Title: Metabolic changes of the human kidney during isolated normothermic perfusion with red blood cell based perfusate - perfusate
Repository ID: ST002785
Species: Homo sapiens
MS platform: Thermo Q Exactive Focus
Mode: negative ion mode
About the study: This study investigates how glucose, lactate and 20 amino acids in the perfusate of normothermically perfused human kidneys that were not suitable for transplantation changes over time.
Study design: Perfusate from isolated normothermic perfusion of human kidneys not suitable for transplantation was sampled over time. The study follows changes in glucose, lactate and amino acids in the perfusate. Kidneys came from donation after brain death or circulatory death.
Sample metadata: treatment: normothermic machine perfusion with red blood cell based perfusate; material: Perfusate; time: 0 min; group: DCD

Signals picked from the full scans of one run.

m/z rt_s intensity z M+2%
288.922 214 3.6e4 - -
202.960 215 4.3e4 - -
179.856 215 3.7e4 - -
258.837 215 3.1e4 - -
277.059 215 1.4e5 - -
241.002 215 5.2e4 - -
156.944 215 4.6e4 - -
180.856 215 3.9e4 - -
187.999 215 3.7e4 - -
183.934 215 3.1e4 - -
290.011 215 3.0e4 - -
186.002 216 1.9e5 - -
221.970 216 6.5e4 - -
175.964 216 8.5e4 - -
151.026 217 2.5e5 1 -
239.005 217 1.5e5 - -
270.798 217 5.3e4 - -
151.022 217 3.6e4 - -
176.961 217 2.7e5 - -
142.925 217 5.3e4 - -
279.057 218 4.6e4 - -
497.928 218 3.2e4 - -
173.968 219 1.7e5 - -
134.047 219 3.1e4 - -
292.008 219 4.4e4 - -
149.025 220 1.1e5 - -
162.931 220 3.2e4 - -
210.842 220 8.0e4 - -
108.902 220 6.7e4 - -
266.804 220 4.4e4 - -
265.039 220 4.2e4 - -
212.839 220 4.0e4 - -
268.801 221 7.3e4 - -
267.036 221 4.6e4 - -
437.972 221 6.2e4 - -
201.983 221 4.1e4 - -
134.852 221 3.8e4 - -
337.034 221 1.0e5 - -
297.064 221 9.6e4 - -
439.969 222 6.4e4 - -
299.061 222 6.1e4 - -
85.029 222 3.5e4 - -
230.801 223 1.3e5 - -
236.799 223 1.0e5 - -
228.804 223 9.2e4 - -
229.119 223 7.6e4 - -
233.799 223 7.3e4 - -
235.800 223 5.8e4 - -
238.802 223 4.4e4 - -
134.936 223 4.3e4 - -
105.019 224 3.2e4 - -
208.845 224 5.2e4 - -
232.801 224 7.0e4 - -
159.102 224 6.9e4 - -
154.881 224 5.9e4 - -
157.027 225 3.4e4 - -
382.010 225 1.3e5 - -
231.803 225 9.0e4 - -
134.852 225 4.9e4 - -
158.941 225 3.2e4 - -
263.084 226 1.4e5 - -
243.135 226 3.6e4 - -
232.801 227 7.7e4 - -
189.113 227 6.4e4 - -
152.883 228 1.6e5 - -
150.886 228 1.5e5 - -
236.804 228 4.4e4 - -
84.009 229 2.8e5 - -
234.802 229 1.1e5 - -
260.820 229 6.5e4 - -
238.796 230 3.7e4 - -
234.797 230 4.2e4 - -
134.936 230 4.5e4 - -
262.090 230 4.3e4 - -
261.822 231 1.5e5 - -
232.801 232 6.9e4 - -
151.040 232 3.5e4 - -
138.890 233 9.5e4 - -
263.817 233 9.1e4 - -
260.821 233 7.2e4 - -
118.969 233 5.2e4 - -
263.823 233 4.8e4 - -
265.821 233 4.7e4 - -
255.823 233 1.1e5 - -
257.820 233 1.2e5 - -
105.019 233 3.8e4 - -
126.031 234 7.9e4 - -
262.819 234 5.0e4 - -
157.036 234 6.4e4 - -
205.987 234 3.0e4 - -
258.822 234 1.2e5 - -
162.940 234 3.0e4 - -
237.861 235 3.0e4 - -
380.014 235 1.8e5 - -
167.837 235 4.3e4 - -
355.022 235 3.1e4 - -
259.820 236 1.1e5 - -
384.007 236 3.3e4 - -
357.019 236 3.1e4 - -
129.019 236 4.5e4 - -
